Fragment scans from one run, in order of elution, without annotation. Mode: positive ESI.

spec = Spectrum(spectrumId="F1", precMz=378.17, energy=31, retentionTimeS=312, MZ=[145.02, 216.70, 288.46, 289.11, 360.31, 360.96], RelativeIntensity=[32, 17, 8, 31, 12, 100])

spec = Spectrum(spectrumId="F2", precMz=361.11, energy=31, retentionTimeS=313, MZ=[216.96, 286.23, 298.07, 299.10, 300.04, 301.11, 305.18, 314.03, 315.02, 316.24, 317.18, 328.14, 329.16, 330.16, 332.39, 333.17, 340.61, 342.22, 343.08, 343.76, 344.55, 361.19], RelativeIntensity=[13, 10, 12, 14, 22, 12, 17, 22, 26, 17, 19, 18, 23, 16, 19, 19, 14, 23, 57, 14, 9, 100])

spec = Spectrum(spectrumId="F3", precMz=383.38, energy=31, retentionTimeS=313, MZ=[219.72, 225.02, 237.35, 278.01, 294.13, 308.28, 309.40, 311.21, 312.16, 319.26, 327.02, 334.53, 336.26, 338.01, 347.35, 351.20, 352.37, 355.33, 361.38, 364.87, 366.06, 383.38], RelativeIntensity=[8, 25, 8, 11, 7, 10, 12, 17, 10, 8, 23, 12, 15, 12, 11, 28, 7, 14, 15, 100, 18, 73])

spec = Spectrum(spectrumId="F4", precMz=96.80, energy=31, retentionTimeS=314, MZ=[55.25, 69.07, 79.07], RelativeIntensity=[17, 100, 27])

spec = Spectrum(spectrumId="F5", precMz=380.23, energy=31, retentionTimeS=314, MZ=[144.99, 146.04, 216.91, 217.81, 289.13, 290.00, 361.91, 363.04], RelativeIntensity=[11, 7, 6, 6, 9, 18, 100, 7])

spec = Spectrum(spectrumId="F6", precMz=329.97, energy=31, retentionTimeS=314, MZ=[148.93, 223.00, 245.22, 252.95, 255.14, 269.16, 271.30, 272.04, 273.01, 283.30, 284.18, 285.02, 287.04, 296.96, 298.21, 299.95, 301.17, 305.19, 311.26, 312.25, 324.00, 330.32], RelativeIntensity=[19, 20, 24, 23, 21, 26, 17, 17, 18, 37, 20, 29, 87, 52, 38, 48, 64, 22, 100, 65, 18, 59])

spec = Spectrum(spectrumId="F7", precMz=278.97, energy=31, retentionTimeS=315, MZ=[149.05, 204.84], RelativeIntensity=[32, 100])

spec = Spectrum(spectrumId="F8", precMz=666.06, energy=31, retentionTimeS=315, MZ=[358.39, 407.40, 408.36, 485.31, 486.36, 532.42, 533.43, 539.70, 563.32, 596.81, 602.67, 603.61, 604.67, 605.66, 609.63, 632.53, 633.55, 634.60, 644.94, 646.85, 647.72, 648.69], RelativeIntensity=[18, 27, 7, 14, 8, 19, 7, 7, 6, 9, 13, 100, 37, 10, 7, 7, 22, 11, 9, 27, 51, 30])

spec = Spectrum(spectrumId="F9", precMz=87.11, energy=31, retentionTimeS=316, MZ=[55.11, 57.15, 69.09], RelativeIntensity=[100, 9, 71])

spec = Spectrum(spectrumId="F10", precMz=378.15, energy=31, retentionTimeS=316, MZ=[144.95, 216.78, 288.97, 360.30, 360.96], RelativeIntensity=[31, 14, 36, 13, 100])

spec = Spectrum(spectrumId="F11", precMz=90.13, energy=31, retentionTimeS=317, MZ=[61.42, 62.11, 72.04, 73.19, 90.20], RelativeIntensity=[36, 55, 100, 5, 4])

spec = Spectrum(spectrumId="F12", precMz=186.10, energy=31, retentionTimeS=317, MZ=[110.09, 111.07, 123.11, 125.10, 126.08, 129.24, 139.11, 140.14, 141.11, 142.06, 143.13, 149.19, 151.06, 153.10, 154.04, 157.08, 158.07, 159.09, 167.06, 168.14, 169.06, 169.92], RelativeIntensity=[100, 11, 22, 8, 15, 5, 18, 22, 6, 5, 6, 6, 14, 50, 43, 16, 7, 4, 84, 50, 83, 10])

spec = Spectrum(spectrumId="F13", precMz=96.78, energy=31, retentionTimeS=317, MZ=[55.12, 57.14, 68.36, 69.22, 79.09], RelativeIntensity=[79, 4, 6, 100, 37])

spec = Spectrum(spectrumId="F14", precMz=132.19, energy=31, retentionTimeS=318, MZ=[86.12], RelativeIntensity=[100])

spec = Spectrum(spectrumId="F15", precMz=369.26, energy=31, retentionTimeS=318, MZ=[133.15, 135.17, 147.18, 149.12, 161.19, 175.21, 189.14, 201.15, 203.26, 215.23, 217.30, 219.20, 229.19, 233.27, 243.20, 245.26, 247.35, 257.26, 259.29, 273.30, 287.25, 327.23], RelativeIntensity=[19, 62, 61, 33, 79, 43, 56, 21, 61, 55, 29, 24, 36, 69, 100, 20, 27, 59, 63, 38, 74, 19])

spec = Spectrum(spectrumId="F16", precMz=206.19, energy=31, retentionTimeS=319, MZ=[191.17], RelativeIntensity=[100])

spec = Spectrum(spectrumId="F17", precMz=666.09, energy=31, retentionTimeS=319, MZ=[395.48, 400.35, 485.16, 486.17, 532.40, 533.52, 593.83, 603.58, 604.64, 605.69, 608.49, 609.37, 614.73, 620.78, 632.58, 633.58, 634.63, 647.07, 647.83, 648.67, 649.70, 651.59], RelativeIntensity=[6, 7, 14, 8, 21, 14, 6, 36, 100, 30, 7, 16, 7, 10, 8, 18, 6, 19, 53, 54, 17, 6])

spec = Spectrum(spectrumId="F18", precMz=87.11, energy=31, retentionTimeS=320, MZ=[55.15, 57.22, 69.08], RelativeIntensity=[100, 9, 65])

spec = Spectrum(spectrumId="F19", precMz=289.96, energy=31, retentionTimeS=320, MZ=[182.09, 212.98, 215.05, 220.97, 227.00, 227.94, 229.04, 233.03, 243.02, 243.99, 245.00, 246.99, 255.13, 256.97, 258.09, 260.12, 261.00, 262.12, 271.10, 272.10, 273.15, 290.22], RelativeIntensity=[20, 14, 46, 16, 17, 45, 40, 41, 30, 54, 21, 14, 17, 73, 34, 16, 24, 13, 100, 75, 60, 24])

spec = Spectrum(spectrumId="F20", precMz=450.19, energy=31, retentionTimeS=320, MZ=[144.97, 216.71, 288.94, 360.94, 432.94], RelativeIntensity=[20, 13, 38, 8, 100])

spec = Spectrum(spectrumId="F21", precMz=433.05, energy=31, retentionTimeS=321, MZ=[243.53, 281.24, 316.20, 355.81, 373.02, 375.16, 387.09, 388.57, 389.40, 390.59, 396.20, 399.73, 401.09, 402.05, 403.39, 405.32, 410.62, 412.00, 414.26, 415.32, 416.47, 417.84], RelativeIntensity=[22, 21, 24, 46, 86, 25, 22, 30, 35, 62, 24, 37, 100, 38, 21, 71, 31, 21, 51, 58, 28, 48])

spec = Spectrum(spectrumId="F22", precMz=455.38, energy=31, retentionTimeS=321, MZ=[220.76, 291.01, 293.08, 362.29, 387.11, 436.77, 437.40, 438.42, 455.69], RelativeIntensity=[11, 7, 15, 8, 4, 100, 54, 7, 15])

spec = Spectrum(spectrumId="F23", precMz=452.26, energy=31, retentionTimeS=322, MZ=[144.96, 146.11, 216.80, 217.78, 288.98, 289.95, 362.11, 433.93, 435.10], RelativeIntensity=[9, 4, 5, 4, 11, 18, 5, 100, 5])

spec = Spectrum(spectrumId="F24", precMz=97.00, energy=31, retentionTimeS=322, MZ=[55.27, 56.04, 69.14], RelativeIntensity=[100, 12, 54])

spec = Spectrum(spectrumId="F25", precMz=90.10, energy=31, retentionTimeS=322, MZ=[61.27, 62.04, 72.11], RelativeIntensity=[23, 54, 100])

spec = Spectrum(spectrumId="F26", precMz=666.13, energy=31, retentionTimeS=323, MZ=[297.18, 311.34, 471.66, 485.22, 535.28, 551.22, 552.38, 553.27, 593.80, 603.62, 604.75, 605.67, 608.25, 609.36, 621.32, 633.37, 634.26, 644.99, 647.16, 648.26, 649.14, 664.53], RelativeIntensity=[5, 8, 6, 12, 5, 5, 19, 15, 5, 10, 14, 5, 8, 100, 10, 15, 8, 6, 19, 28, 16, 5])

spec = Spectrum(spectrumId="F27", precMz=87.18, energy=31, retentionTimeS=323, MZ=[55.16, 57.20, 69.07], RelativeIntensity=[100, 11, 58])

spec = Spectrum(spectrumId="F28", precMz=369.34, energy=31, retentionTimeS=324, MZ=[135.10, 147.18, 149.15, 161.13, 163.22, 175.21, 189.13, 201.22, 203.23, 215.17, 217.25, 219.28, 229.27, 233.22, 243.17, 247.24, 257.25, 259.29, 273.22, 287.25, 351.29, 352.36], RelativeIntensity=[61, 50, 31, 78, 19, 40, 54, 20, 59, 37, 22, 19, 30, 58, 100, 20, 53, 81, 36, 58, 59, 16])

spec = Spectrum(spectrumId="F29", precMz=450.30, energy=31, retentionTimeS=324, MZ=[144.98, 216.66, 288.32, 288.95, 360.99, 432.28, 432.97], RelativeIntensity=[23, 16, 5, 37, 10, 11, 100])

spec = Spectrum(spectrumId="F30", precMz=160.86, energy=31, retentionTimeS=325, MZ=[117.07, 118.14, 128.12, 129.06, 133.20, 142.11, 143.07], RelativeIntensity=[14, 5, 16, 100, 7, 9, 20])

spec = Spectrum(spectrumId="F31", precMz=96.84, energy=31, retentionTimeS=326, MZ=[55.05, 69.22, 79.12], RelativeIntensity=[59, 100, 77])

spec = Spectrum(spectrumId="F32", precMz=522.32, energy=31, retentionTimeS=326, MZ=[216.78, 288.36, 289.01, 360.90, 433.05, 504.37, 504.98], RelativeIntensity=[14, 7, 39, 12, 9, 10, 100])

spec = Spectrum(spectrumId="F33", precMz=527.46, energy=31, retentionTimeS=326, MZ=[218.96, 303.00, 327.23, 330.96, 355.48, 359.31, 376.30, 410.64, 435.72, 448.50, 455.30, 456.49, 471.70, 481.12, 495.61, 503.36, 506.28, 508.59, 509.22, 510.20, 512.48, 527.38], RelativeIntensity=[10, 19, 47, 11, 9, 11, 9, 12, 7, 9, 21, 10, 11, 40, 17, 10, 9, 33, 100, 23, 29, 40])

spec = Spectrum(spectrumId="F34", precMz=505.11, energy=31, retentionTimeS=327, MZ=[262.39, 281.05, 309.53, 337.36, 357.30, 363.38, 367.07, 390.56, 407.94, 438.22, 441.46, 444.03, 445.36, 458.81, 459.94, 472.19, 473.08, 474.42, 475.51, 477.24, 487.31, 490.73], RelativeIntensity=[11, 13, 15, 11, 17, 12, 17, 17, 27, 12, 29, 22, 33, 13, 12, 42, 44, 28, 29, 42, 100, 31])

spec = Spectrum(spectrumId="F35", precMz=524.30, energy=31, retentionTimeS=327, MZ=[216.73, 217.75, 289.01, 289.94, 360.98, 361.95, 434.03, 505.43, 506.07, 507.01], RelativeIntensity=[9, 5, 18, 24, 6, 8, 8, 22, 100, 5])

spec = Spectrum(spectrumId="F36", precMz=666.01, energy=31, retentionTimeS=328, MZ=[341.28, 415.26, 485.30, 552.33, 553.39, 577.45, 589.33, 593.59, 603.54, 604.65, 607.41, 608.34, 609.58, 621.11, 629.25, 632.62, 635.03, 646.56, 647.29, 648.19, 649.06, 665.61], RelativeIntensity=[23, 17, 25, 19, 25, 17, 16, 37, 19, 18, 15, 100, 53, 14, 17, 37, 27, 37, 57, 26, 20, 36])

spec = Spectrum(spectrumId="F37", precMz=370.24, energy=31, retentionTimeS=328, MZ=[133.17, 135.17, 147.11, 149.22, 161.12, 175.26, 189.14, 201.18, 203.24, 215.22, 217.21, 219.25, 229.20, 233.17, 243.23, 247.36, 257.21, 259.30, 273.22, 285.31, 287.29, 353.32], RelativeIntensity=[17, 57, 62, 34, 80, 30, 46, 24, 68, 47, 24, 15, 32, 59, 100, 18, 65, 56, 36, 21, 60, 20])

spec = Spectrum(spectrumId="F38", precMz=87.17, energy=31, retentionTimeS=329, MZ=[55.10, 57.12, 69.19], RelativeIntensity=[100, 11, 65])

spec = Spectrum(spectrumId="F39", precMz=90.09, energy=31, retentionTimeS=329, MZ=[58.12, 60.73, 61.87, 72.04, 73.11], RelativeIntensity=[5, 5, 84, 100, 11])

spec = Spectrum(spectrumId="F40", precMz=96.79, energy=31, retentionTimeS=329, MZ=[55.27, 65.22, 68.44, 69.24, 79.16], RelativeIntensity=[100, 9, 32, 26, 65])

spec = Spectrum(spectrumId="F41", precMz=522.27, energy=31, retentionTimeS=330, MZ=[184.08, 216.74, 288.20, 288.94, 361.08, 432.86, 504.10, 504.95], RelativeIntensity=[17, 12, 5, 44, 10, 11, 10, 100])

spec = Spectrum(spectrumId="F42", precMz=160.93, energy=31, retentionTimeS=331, MZ=[117.17, 128.00, 129.01, 143.06], RelativeIntensity=[8, 11, 100, 9])

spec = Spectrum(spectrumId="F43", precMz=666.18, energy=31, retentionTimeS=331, MZ=[485.43, 486.42, 501.08, 505.52, 552.38, 581.48, 592.43, 603.65, 604.72, 609.48, 619.17, 620.21, 621.03, 629.38, 630.41, 633.36, 634.61, 636.66, 637.46, 647.45, 648.65, 664.48], RelativeIntensity=[50, 17, 15, 19, 16, 16, 16, 52, 39, 21, 18, 22, 42, 25, 34, 68, 28, 22, 15, 100, 80, 59])

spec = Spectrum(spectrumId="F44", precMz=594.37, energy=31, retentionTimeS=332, MZ=[216.32, 217.01, 288.39, 289.02, 360.97, 433.04, 505.05, 576.99], RelativeIntensity=[8, 5, 15, 51, 19, 20, 13, 100])

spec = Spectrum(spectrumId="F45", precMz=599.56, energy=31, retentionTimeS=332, MZ=[166.79, 277.30, 290.36, 292.24, 297.29, 353.32, 357.37, 409.43, 446.51, 453.48, 507.76, 508.38, 509.40, 512.31, 524.25, 527.28, 528.38, 531.18, 545.94, 580.61, 581.42, 599.46], RelativeIntensity=[10, 6, 23, 16, 10, 8, 7, 6, 7, 6, 13, 8, 7, 10, 16, 18, 7, 8, 14, 88, 80, 100])

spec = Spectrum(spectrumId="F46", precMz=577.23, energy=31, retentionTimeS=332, MZ=[264.38, 265.18, 296.24, 337.32, 378.33, 473.53, 481.72, 515.76, 516.81, 518.37, 520.38, 521.27, 522.71, 530.17, 531.70, 544.20, 545.27, 547.31, 549.03, 558.50, 559.66, 560.61], RelativeIntensity=[15, 29, 19, 21, 17, 14, 16, 21, 39, 15, 46, 18, 17, 31, 30, 62, 23, 13, 17, 63, 100, 26])

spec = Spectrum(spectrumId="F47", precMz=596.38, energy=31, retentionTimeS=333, MZ=[216.72, 288.90, 289.97, 360.89, 361.83, 433.04, 434.05, 504.90, 505.99, 577.18, 578.06], RelativeIntensity=[7, 32, 23, 7, 12, 9, 11, 5, 12, 20, 100])

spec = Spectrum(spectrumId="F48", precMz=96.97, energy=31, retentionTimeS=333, MZ=[55.15, 67.18, 69.12, 79.08], RelativeIntensity=[48, 29, 100, 31])

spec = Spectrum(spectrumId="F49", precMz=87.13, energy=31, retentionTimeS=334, MZ=[55.07, 57.21, 69.07, 87.15], RelativeIntensity=[100, 12, 63, 4])

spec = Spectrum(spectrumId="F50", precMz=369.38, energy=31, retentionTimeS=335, MZ=[135.19, 147.18, 149.22, 161.23, 163.24, 175.18, 189.21, 201.27, 203.24, 205.21, 215.21, 217.25, 219.20, 229.26, 233.25, 243.24, 245.33, 247.23, 257.23, 259.31, 273.35, 287.29], RelativeIntensity=[53, 45, 36, 82, 18, 38, 50, 22, 62, 17, 50, 19, 20, 36, 53, 100, 17, 21, 57, 53, 35, 66])

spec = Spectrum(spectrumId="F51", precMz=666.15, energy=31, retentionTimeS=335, MZ=[323.25, 404.71, 405.32, 406.39, 423.21, 437.11, 455.27, 456.27, 485.32, 590.69, 605.09, 609.40, 612.19, 619.51, 633.58, 634.33, 635.48, 637.48, 646.84, 647.71, 648.98, 652.22], RelativeIntensity=[100, 42, 66, 62, 30, 41, 74, 38, 42, 30, 64, 66, 40, 35, 62, 68, 51, 40, 44, 60, 53, 40])

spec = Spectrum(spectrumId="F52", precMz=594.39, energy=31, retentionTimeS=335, MZ=[216.61, 288.33, 288.96, 360.83, 432.39, 433.14, 505.07, 561.43, 576.19, 577.12], RelativeIntensity=[13, 10, 60, 18, 8, 13, 16, 23, 9, 100])

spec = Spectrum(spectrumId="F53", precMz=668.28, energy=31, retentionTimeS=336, MZ=[288.86, 290.08, 360.59, 369.30, 370.30, 505.62, 635.45, 649.11, 650.23], RelativeIntensity=[10, 4, 4, 65, 100, 5, 6, 8, 30])

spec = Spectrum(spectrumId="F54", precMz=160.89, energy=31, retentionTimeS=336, MZ=[117.07, 128.01, 129.03, 143.10], RelativeIntensity=[6, 8, 100, 9])

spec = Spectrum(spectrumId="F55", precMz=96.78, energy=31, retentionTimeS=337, MZ=[55.22, 78.95], RelativeIntensity=[100, 84])

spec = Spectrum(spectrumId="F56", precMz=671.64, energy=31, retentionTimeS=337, MZ=[303.22, 304.18, 369.44, 652.77], RelativeIntensity=[100, 6, 7, 8])

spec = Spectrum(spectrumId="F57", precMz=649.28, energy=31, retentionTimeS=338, MZ=[305.32, 321.19, 353.39, 367.11, 392.95, 399.52, 409.44, 413.26, 425.64, 449.37, 523.14, 532.02, 568.56, 597.81, 602.60, 616.17, 617.51, 630.48, 631.69, 633.16, 634.05, 647.63], RelativeIntensity=[15, 28, 17, 12, 18, 17, 14, 19, 12, 14, 16, 12, 14, 30, 20, 17, 21, 36, 16, 19, 12, 100])

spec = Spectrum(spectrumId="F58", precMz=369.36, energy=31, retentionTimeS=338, MZ=[135.12, 147.12, 149.18, 161.21, 163.12, 175.22, 189.16, 201.27, 203.25, 205.15, 215.20, 217.31, 219.23, 229.21, 233.27, 243.26, 247.26, 257.22, 259.27, 273.29, 287.29, 313.31], RelativeIntensity=[55, 48, 35, 77, 23, 45, 50, 17, 68, 17, 49, 25, 21, 40, 58, 100, 21, 52, 59, 37, 51, 20])

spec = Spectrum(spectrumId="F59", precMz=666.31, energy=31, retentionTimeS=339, MZ=[216.63, 288.30, 288.91, 360.23, 360.99, 369.40, 432.12, 432.89, 504.17, 505.06, 576.36, 577.12, 648.37, 649.17], RelativeIntensity=[15, 9, 75, 6, 28, 11, 9, 28, 8, 23, 4, 12, 9, 100])

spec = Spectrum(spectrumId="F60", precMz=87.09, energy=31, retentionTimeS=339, MZ=[55.07, 57.19, 69.07], RelativeIntensity=[100, 10, 64])

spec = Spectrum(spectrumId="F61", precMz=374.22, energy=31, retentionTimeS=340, MZ=[259.32, 272.54, 274.93, 276.39, 281.24, 299.00, 309.18, 313.01, 315.28, 319.41, 328.21, 330.52, 331.21, 339.19, 341.14, 342.05, 343.16, 345.13, 346.99, 355.10, 356.26, 357.13], RelativeIntensity=[7, 6, 8, 6, 8, 9, 6, 17, 8, 7, 6, 9, 8, 28, 41, 6, 23, 19, 19, 18, 18, 100])

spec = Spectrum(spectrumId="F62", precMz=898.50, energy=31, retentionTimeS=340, MZ=[599.50, 601.48, 603.54, 863.74, 881.62], RelativeIntensity=[45, 55, 5, 8, 100])

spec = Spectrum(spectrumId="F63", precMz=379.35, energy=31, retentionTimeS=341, MZ=[145.02, 216.58, 288.32, 289.00, 346.34, 347.41, 360.41, 361.02, 361.89], RelativeIntensity=[20, 8, 4, 15, 8, 16, 19, 100, 27])

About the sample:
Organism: Rattus norvegicus
Instrument: Thermo Q Exactive Orbitrap
Study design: Study of cerebral metabolite pools in rat brain after acute cocaine injection and after withdrawal following repeated cocaine, compared with controls.
Material: brain tissue
Method: positive mode, reversed phase C18-PFP
This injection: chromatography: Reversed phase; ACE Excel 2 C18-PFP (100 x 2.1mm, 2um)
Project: Cocaine administration and withdrawal
Accession: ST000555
